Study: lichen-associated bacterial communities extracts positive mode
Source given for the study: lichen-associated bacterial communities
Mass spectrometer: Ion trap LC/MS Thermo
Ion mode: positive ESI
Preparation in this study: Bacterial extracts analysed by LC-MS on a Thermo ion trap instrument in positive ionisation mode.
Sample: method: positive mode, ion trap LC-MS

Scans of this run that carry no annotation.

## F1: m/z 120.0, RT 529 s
ProductMz,RelativeIntensity %
91.3,59
92.9,100
102.9,88

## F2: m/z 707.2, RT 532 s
ProductMz,RelativeIntensity %
388.4,59
475.1,47
521.0,42
538.6,43
566.5,61
576.2,99
578.2,39
605.9,62
609.0,55
619.6,68
643.2,100
661.1,38
663.4,71
671.3,53
673.1,80
674.5,63
688.7,90
689.5,41

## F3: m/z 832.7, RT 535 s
ProductMz,RelativeIntensity %
432.8,27
476.2,21
477.0,28
480.1,19
493.1,19
575.4,25
587.9,32
590.0,27
647.4,58
689.1,100
703.9,64
729.2,37
732.1,38
736.5,21
761.8,29
778.6,29
783.9,76
821.8,29

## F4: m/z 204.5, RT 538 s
ProductMz,RelativeIntensity %
79.3,9
107.1,30
120.0,12
129.0,15
148.0,18
160.9,20
162.0,8
176.1,41
177.0,58
177.9,18
178.7,9
185.7,58
187.0,4
188.6,17
189.3,6
192.5,6
194.2,10
204.1,100

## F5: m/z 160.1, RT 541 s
ProductMz,RelativeIntensity %
71.8,4
111.9,6
115.2,3
117.1,2
129.0,13
129.9,14
131.3,3
132.1,100
133.0,16
135.6,3
141.2,6
146.4,3
147.7,4
160.0,5

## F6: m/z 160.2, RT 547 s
ProductMz,RelativeIntensity %
71.6,2
88.6,4
96.6,3
117.4,2
131.1,14
132.0,100
133.1,25
134.8,13
142.1,4
160.1,11

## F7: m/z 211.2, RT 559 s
ProductMz,RelativeIntensity %
69.9,22
71.1,5
85.9,45
99.1,5
108.9,13
114.1,8
124.1,4
126.8,23
138.5,10
140.6,12
154.6,7
169.0,5
175.1,11
182.2,9
183.0,81
192.1,6
193.0,100
194.2,24

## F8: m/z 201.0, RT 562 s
ProductMz,RelativeIntensity %
82.8,2
100.8,5
110.9,18
128.8,100
146.7,15
182.9,25

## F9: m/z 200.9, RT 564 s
ProductMz,RelativeIntensity %
101.0,5
110.8,26
128.2,13
128.8,100
146.2,5
146.9,23
153.0,2
159.9,3
164.9,3
170.5,2
173.0,2
181.9,4
182.9,51

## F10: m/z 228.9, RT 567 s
ProductMz,RelativeIntensity %
82.7,3
100.7,4
110.9,7
128.8,36
140.9,13
145.5,4
146.8,57
174.6,3
193.0,20
210.8,100
228.7,4

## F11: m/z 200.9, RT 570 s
ProductMz,RelativeIntensity %
100.8,4
110.8,27
127.2,2
128.1,11
128.8,100
145.6,4
146.7,18
152.4,4
159.0,3
164.8,2
177.8,4
182.9,44
183.9,3

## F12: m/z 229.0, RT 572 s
ProductMz,RelativeIntensity %
70.7,2
82.9,5
101.0,3
110.9,6
126.0,3
128.1,7
128.9,44
140.9,8
144.1,2
146.8,58
170.8,3
187.7,4
193.0,16
203.7,2
205.1,6
206.8,2
209.6,9
210.9,100
